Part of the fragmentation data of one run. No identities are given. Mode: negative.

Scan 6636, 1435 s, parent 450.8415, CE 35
strong (>30%): 400.8679 450.8418
medium (5-30%): 56.9945 188.9386 206.9492 262.9077 294.9037 306.8974 312.9146 356.9034 368.8729 394.8508 397.8585
weak (<5%): 127.8809 156.9423 199.1249 288.8861 445.3381

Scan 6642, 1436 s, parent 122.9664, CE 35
strong (>30%): 56.9946 59.9841 65.0133 81.0446
medium (5-30%): 58.0287 64.0181 65.9974 66.0086 67.0290 68.0129 79.0290 82.0285 93.0447 95.0239 96.0079 96.0443
weak (<5%): 64.9516 66.0338

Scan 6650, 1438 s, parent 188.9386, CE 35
strong (>30%): 56.9946 188.9387
medium (5-30%): 59.9841 65.0133 65.9973 148.0506 162.0300 162.0664 162.9591
weak (<5%): 91.0290 105.0446 106.0399 107.0238 121.0394 135.0553 147.0667

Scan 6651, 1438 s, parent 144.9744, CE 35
strong (>30%): 118.0399
medium (5-30%): 56.9946 65.0134 77.0133 91.0292 104.0242 105.0321
weak (<5%): 59.9304 65.0501

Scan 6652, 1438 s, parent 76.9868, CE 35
strong (>30%): 59.9841
medium (5-30%): 76.9868

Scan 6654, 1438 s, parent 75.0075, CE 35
strong (>30%): 75.0076
medium (5-30%): 72.9919
weak (<5%): 57.9923 59.9661

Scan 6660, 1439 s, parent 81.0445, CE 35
strong (>30%): 81.0446
medium (5-30%): 65.0133
weak (<5%): 64.0181

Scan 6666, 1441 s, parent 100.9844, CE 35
strong (>30%): 56.9946 60.9919
medium (5-30%): 57.9923 58.0286 76.0856 81.9791 93.9947

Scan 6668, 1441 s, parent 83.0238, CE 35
strong (>30%): 83.0238
weak (<5%): 65.0133 65.9973 68.0004

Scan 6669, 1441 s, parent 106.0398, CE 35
strong (>30%): 106.0399
medium (5-30%): 64.0180 65.0133
weak (<5%): 65.9973 73.9414 79.0290

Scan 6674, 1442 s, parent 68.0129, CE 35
strong (>30%): 50.0024 68.0130
weak (<5%): 65.9973

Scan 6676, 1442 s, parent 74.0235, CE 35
strong (>30%): 57.9922 74.0235
medium (5-30%): 59.9841
weak (<5%): 59.0126

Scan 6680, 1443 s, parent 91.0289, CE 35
strong (>30%): 91.0289
medium (5-30%): 50.0024 64.0181 74.9896
weak (<5%): 65.0133

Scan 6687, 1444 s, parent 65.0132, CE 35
strong (>30%): 65.0133
weak (<5%): 64.0055

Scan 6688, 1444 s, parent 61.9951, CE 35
strong (>30%): 61.9871 61.9952
weak (<5%): 60.9919

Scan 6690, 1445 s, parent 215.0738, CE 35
strong (>30%): 215.0737
medium (5-30%): 65.9570 66.9648 144.0081 147.0998 149.1156
weak (<5%): 65.0133 65.9972 92.0493 93.0528 138.0385 139.0419 142.9962 143.9998 146.0350 159.0109 188.0459 188.0567

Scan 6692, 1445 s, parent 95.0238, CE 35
strong (>30%): 68.0130 76.9688 95.0239
medium (5-30%): 50.0024 67.0290 78.9177

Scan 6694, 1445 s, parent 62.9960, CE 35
strong (>30%): 62.9962

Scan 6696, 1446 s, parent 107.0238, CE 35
strong (>30%): 65.0133 65.9974
medium (5-30%): 64.0055 107.0240
weak (<5%): 66.0086

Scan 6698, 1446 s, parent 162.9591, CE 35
strong (>30%): 56.9946 122.9665 140.9771
medium (5-30%): 162.9593

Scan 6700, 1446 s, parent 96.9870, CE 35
strong (>30%): 56.9946
medium (5-30%): 80.9156
weak (<5%): 78.9578 78.9656 82.0161

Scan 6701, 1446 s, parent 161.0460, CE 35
strong (>30%): 56.9946 122.9664 140.9771

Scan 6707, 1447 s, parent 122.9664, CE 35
strong (>30%): 56.9946 59.9841
medium (5-30%): 65.0134 81.0446 122.9664
weak (<5%): 55.9777 65.9972 96.0082

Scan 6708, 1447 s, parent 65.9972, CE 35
strong (>30%): 65.9974 66.0085

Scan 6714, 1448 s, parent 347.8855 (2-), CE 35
strong (>30%): 188.9387 206.9494 294.9035 312.9144 400.8679
medium (5-30%): 56.9946 162.9593 347.8858 356.9044 506.8322

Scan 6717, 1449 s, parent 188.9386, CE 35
strong (>30%): 56.9946 188.9387
medium (5-30%): 59.9841 162.9591

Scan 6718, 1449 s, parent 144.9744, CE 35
strong (>30%): 56.9946 118.0400
medium (5-30%): 58.0498 60.0277 64.0181 77.0133 98.0790 104.0241 113.9692 120.0368 128.1060

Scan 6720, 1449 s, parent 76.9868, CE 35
strong (>30%): 59.9841
weak (<5%): 76.9868

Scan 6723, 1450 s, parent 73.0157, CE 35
strong (>30%): 73.0157
medium (5-30%): 57.9922
weak (<5%): 51.8514 64.9925 66.9689

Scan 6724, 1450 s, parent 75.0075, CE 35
strong (>30%): 75.0075
medium (5-30%): 72.9919
weak (<5%): 57.9922 59.9661

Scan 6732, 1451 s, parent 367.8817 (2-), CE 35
strong (>30%): 188.9387 206.9494 294.9035 312.9144 334.8964 347.8859 400.8678
medium (5-30%): 56.9946 228.9315 356.9045 367.8821 506.8322
weak (<5%): 162.9592 401.8710

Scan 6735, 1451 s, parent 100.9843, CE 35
strong (>30%): 56.9946 60.9919

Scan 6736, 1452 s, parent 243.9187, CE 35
strong (>30%): 188.9388 206.9495
medium (5-30%): 56.9946 162.9592 214.2263 243.9188
weak (<5%): 59.9841 217.0728

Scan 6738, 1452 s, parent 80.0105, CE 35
strong (>30%): 50.0024 55.9915 60.9636 61.9693 63.9612 65.0089 74.1049

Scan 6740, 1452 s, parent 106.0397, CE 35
strong (>30%): 106.0398
medium (5-30%): 64.0180 65.0133
weak (<5%): 58.0485 65.9973 77.0132 79.0289 89.0588 98.0646

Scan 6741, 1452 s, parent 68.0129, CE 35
strong (>30%): 50.0024 68.0129
weak (<5%): 65.9973

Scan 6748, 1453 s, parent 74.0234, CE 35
strong (>30%): 57.9922 74.0235
medium (5-30%): 59.9841
weak (<5%): 59.0126

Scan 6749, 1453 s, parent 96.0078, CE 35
strong (>30%): 68.0129 96.0079
medium (5-30%): 50.0024 56.9946 77.9684
weak (<5%): 65.9973 69.0082

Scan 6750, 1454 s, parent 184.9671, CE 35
strong (>30%): 122.9667 140.9772 144.9986 158.0352
medium (5-30%): 89.0035 103.0288 149.8772 158.0715

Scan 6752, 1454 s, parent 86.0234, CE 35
strong (>30%): 86.0236
weak (<5%): 57.9923 58.0049 58.0287 59.0128 68.0130 71.0612

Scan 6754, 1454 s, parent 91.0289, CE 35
strong (>30%): 91.0290
medium (5-30%): 50.0025 74.9896
weak (<5%): 64.0181 65.0134

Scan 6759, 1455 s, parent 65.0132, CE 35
strong (>30%): 65.0133
weak (<5%): 64.0055

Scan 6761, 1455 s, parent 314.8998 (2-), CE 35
strong (>30%): 188.9387 206.9494 294.9035 400.8678
medium (5-30%): 56.9946 228.9315 250.9396 272.9218 312.9144 356.9044 612.7959
weak (<5%): 162.9591 190.9430 334.8967 506.8320

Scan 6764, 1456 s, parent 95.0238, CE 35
strong (>30%): 68.0129 76.9688 95.0238
medium (5-30%): 50.0024 67.0289 78.9176
weak (<5%): 65.9973

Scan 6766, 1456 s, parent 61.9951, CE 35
strong (>30%): 61.9871 61.9952
weak (<5%): 60.9918

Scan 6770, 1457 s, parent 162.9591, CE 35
strong (>30%): 56.9946 122.9664 140.9771
medium (5-30%): 162.9592

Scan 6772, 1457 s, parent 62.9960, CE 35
strong (>30%): 62.9961

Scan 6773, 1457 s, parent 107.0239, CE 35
strong (>30%): 65.0133 65.9973
medium (5-30%): 64.0054 107.0239
weak (<5%): 66.0085

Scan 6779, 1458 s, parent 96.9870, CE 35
strong (>30%): 56.9946
medium (5-30%): 80.9156

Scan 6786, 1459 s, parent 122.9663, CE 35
strong (>30%): 56.9946 59.9841
medium (5-30%): 65.0133 81.0446 122.9665
weak (<5%): 57.9429

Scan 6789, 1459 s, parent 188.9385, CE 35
strong (>30%): 56.9946 188.9387
medium (5-30%): 59.9841 162.9592

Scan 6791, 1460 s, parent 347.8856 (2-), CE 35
strong (>30%): 188.9386 206.9494 294.9035 312.9143 400.8677
medium (5-30%): 56.9946 162.9592 347.8858 356.9039 506.8320

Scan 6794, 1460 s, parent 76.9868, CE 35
strong (>30%): 59.9841
medium (5-30%): 76.9868

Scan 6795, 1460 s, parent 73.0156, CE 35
strong (>30%): 73.0157
medium (5-30%): 57.9923
weak (<5%): 51.3476 52.3557 55.5848 56.0129 58.0904 60.0662 62.4807 64.4082 66.0738

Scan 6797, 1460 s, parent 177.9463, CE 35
strong (>30%): 71.9817
medium (5-30%): 65.9973 137.0346 151.0504
weak (<5%): 65.0133 68.0129 97.0395 107.0238 109.0395 119.0240 121.0396 136.0506 148.0508 160.0509

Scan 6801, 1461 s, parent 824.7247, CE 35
strong (>30%): 400.8677 612.7967 824.7256
medium (5-30%): 188.9385 219.8483 294.9035 506.8326 718.7610
weak (<5%): 206.9494 312.9151

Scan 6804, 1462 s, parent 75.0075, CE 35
strong (>30%): 75.0075
medium (5-30%): 72.9919
weak (<5%): 57.9922 58.9956 59.9661

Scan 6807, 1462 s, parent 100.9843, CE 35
strong (>30%): 56.9946 60.9919
medium (5-30%): 59.0100 67.0451 73.8953

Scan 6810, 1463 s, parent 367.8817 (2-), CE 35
strong (>30%): 188.9386 206.9494 294.9034 312.9143 334.8963 347.8858 400.8677
medium (5-30%): 56.9946 228.9314 367.8815 506.8322
weak (<5%): 162.9592 356.9043

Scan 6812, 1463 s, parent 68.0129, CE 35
strong (>30%): 50.0024 68.0130
weak (<5%): 65.9973

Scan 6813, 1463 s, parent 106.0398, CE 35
strong (>30%): 106.0399
medium (5-30%): 64.0181 65.0133
weak (<5%): 55.9817 65.9974 79.0290 82.1056

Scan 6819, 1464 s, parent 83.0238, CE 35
strong (>30%): 83.0238
weak (<5%): 65.0133 65.9973 68.0004

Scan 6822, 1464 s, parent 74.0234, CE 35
strong (>30%): 57.9923 74.0236
medium (5-30%): 59.9841

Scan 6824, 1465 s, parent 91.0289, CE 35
strong (>30%): 91.0289
medium (5-30%): 50.0024 74.9895
weak (<5%): 64.0181 65.0133

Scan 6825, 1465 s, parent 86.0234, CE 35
strong (>30%): 86.0235
weak (<5%): 57.9459 57.9922 58.0286 59.0127 68.0130 74.0016

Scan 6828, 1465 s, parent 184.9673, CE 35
strong (>30%): 103.0252 122.9663 140.9772 145.0267 158.0352 158.0474 158.0713

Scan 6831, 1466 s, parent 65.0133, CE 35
strong (>30%): 65.0133
weak (<5%): 64.0055

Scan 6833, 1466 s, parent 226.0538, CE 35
strong (>30%): 57.0334 141.0006 156.0116 226.0539
medium (5-30%): 63.9612 92.0494 93.0335 172.0507 199.0619
weak (<5%): 64.9690 158.0350

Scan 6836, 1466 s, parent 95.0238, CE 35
strong (>30%): 68.0130 76.9688 95.0238
medium (5-30%): 50.0024 67.0290 78.9176
weak (<5%): 65.9973

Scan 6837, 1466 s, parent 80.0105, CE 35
strong (>30%): 61.9695 64.8852 64.8886 65.0929 75.9617

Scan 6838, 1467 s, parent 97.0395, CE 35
strong (>30%): 56.9946
medium (5-30%): 97.0395
weak (<5%): 80.9156

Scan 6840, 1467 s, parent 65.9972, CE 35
strong (>30%): 65.9974 66.0085
weak (<5%): 66.0337

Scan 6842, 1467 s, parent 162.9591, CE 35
strong (>30%): 56.9946 122.9665 140.9771
medium (5-30%): 162.9593

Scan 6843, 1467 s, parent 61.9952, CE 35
strong (>30%): 61.9871 61.9952
weak (<5%): 60.9919

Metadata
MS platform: Q Exactive
Preparation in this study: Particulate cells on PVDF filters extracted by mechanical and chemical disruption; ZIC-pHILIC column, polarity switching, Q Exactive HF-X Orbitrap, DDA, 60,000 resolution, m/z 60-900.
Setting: Puget Sound seawater, 8 m depth, summer
Time: 24 hours
Method: HILIC negative mode DDA
Treatment: 13C7,15N-labelled homarine
Latitude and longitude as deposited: 48.15 N, 123.01 W
Dose: 90 nM
Material: marine particulate matter on filter
Data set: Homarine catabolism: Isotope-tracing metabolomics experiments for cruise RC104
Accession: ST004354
